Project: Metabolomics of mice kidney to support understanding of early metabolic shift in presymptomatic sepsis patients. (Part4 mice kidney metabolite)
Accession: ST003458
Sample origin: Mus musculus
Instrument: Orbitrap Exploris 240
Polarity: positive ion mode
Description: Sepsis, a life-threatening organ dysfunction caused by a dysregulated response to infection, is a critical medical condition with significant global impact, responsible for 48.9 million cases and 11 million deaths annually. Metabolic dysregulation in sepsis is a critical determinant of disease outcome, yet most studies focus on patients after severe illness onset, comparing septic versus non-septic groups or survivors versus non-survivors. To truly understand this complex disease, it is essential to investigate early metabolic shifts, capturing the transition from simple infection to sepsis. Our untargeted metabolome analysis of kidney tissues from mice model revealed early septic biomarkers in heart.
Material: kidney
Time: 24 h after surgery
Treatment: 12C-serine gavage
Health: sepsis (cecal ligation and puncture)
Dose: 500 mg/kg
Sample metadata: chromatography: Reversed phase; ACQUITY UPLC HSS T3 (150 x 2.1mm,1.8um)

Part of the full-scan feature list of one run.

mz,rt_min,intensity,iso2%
414.188,6.54,4.4e5,-
388.184,6.54,4.2e5,-
660.602,6.54,4.1e5,-
587.989,6.54,2.8e5,-
90.055,6.54,2.7e5,-
787.913,6.55,2.1e6,-
256.166,6.55,1.0e6,-
503.325,6.55,9.1e5,-
624.843,6.55,8.8e5,-
403.158,6.55,7.8e5,-
682.379,6.55,7.4e5,-
409.242,6.55,7.1e5,-
682.008,6.55,7.1e5,-
252.166,6.55,5.8e5,-
700.901,6.55,5.8e5,-
658.699,6.55,5.3e5,-
702.372,6.55,4.8e5,-
665.017,6.55,4.8e5,-
682.130,6.55,4.0e5,-
612.340,6.55,4.0e5,-
682.342,6.55,3.0e5,-
233.150,6.56,2.2e6,-
478.272,6.56,2.2e6,-
782.931,6.56,2.1e6,-
738.715,6.56,1.6e6,-
364.227,6.56,1.5e6,-
345.213,6.56,1.1e6,-
554.539,6.56,1.0e6,-
690.131,6.56,8.4e5,-
563.833,6.56,8.3e5,-
554.288,6.56,7.8e5,-
689.881,6.56,6.4e5,-
580.628,6.56,6.1e5,-
727.446,6.56,5.7e5,-
439.151,6.56,5.6e5,-
367.195,6.56,4.9e5,-
919.840,6.56,3.6e5,-
575.323,6.56,3.6e5,-
405.253,6.56,3.3e5,-
530.285,6.56,3.2e5,-
630.328,6.56,2.9e5,-
810.456,6.56,2.6e5,-
132.102,6.57,1.5e6,-
332.218,6.57,1.2e6,-
594.351,6.57,7.8e5,-
620.339,6.57,6.4e5,-
764.459,6.57,4.6e5,-
651.918,6.57,4.2e5,-
434.947,6.57,4.2e5,-
364.188,6.57,3.2e5,-
578.359,6.58,2.0e6,-
260.161,6.58,1.5e6,-
509.201,6.58,1.4e6,-
875.032,6.58,1.4e6,-
697.705,6.58,1.3e6,-
694.720,6.58,1.0e6,-
487.219,6.58,1.0e6,-
729.194,6.58,1.0e6,-
729.026,6.58,8.3e5,-
775.406,6.58,7.8e5,-
282.142,6.58,7.6e5,-
807.449,6.58,6.8e5,-
875.431,6.58,6.1e5,-
667.342,6.58,4.7e5,-
344.221,6.58,4.2e5,-
582.058,6.58,3.6e5,-
573.596,6.58,2.8e5,-
598.357,6.58,2.6e5,-
340.184,6.58,2.5e5,-
582.306,6.58,2.5e5,-
511.347,6.59,1.6e6,-
558.832,6.59,1.4e6,-
874.831,6.59,1.3e6,-
703.900,6.59,1.2e6,-
472.325,6.59,1.1e6,-
741.463,6.59,1.1e6,-
647.825,6.59,9.7e5,-
651.707,6.59,9.6e5,-
874.631,6.59,9.6e5,-
192.105,6.59,8.3e5,-
175.079,6.59,7.1e5,-
636.368,6.59,6.0e5,-
500.765,6.59,4.6e5,-
654.026,6.59,3.4e5,-
399.261,6.59,3.0e5,-
514.372,6.59,2.7e5,-
738.399,6.59,2.6e5,-
489.275,6.60,2.2e6,-
346.234,6.60,2.2e6,-
490.287,6.60,1.9e6,-
511.793,6.60,1.8e6,-
302.208,6.60,1.5e6,-
331.989,6.60,1.3e6,-
846.468,6.60,1.1e6,-
368.216,6.60,9.1e5,-
324.190,6.60,8.7e5,-
574.319,6.60,7.5e5,-
458.310,6.60,6.8e5,-
417.235,6.60,6.4e5,-
497.480,6.60,5.6e5,-
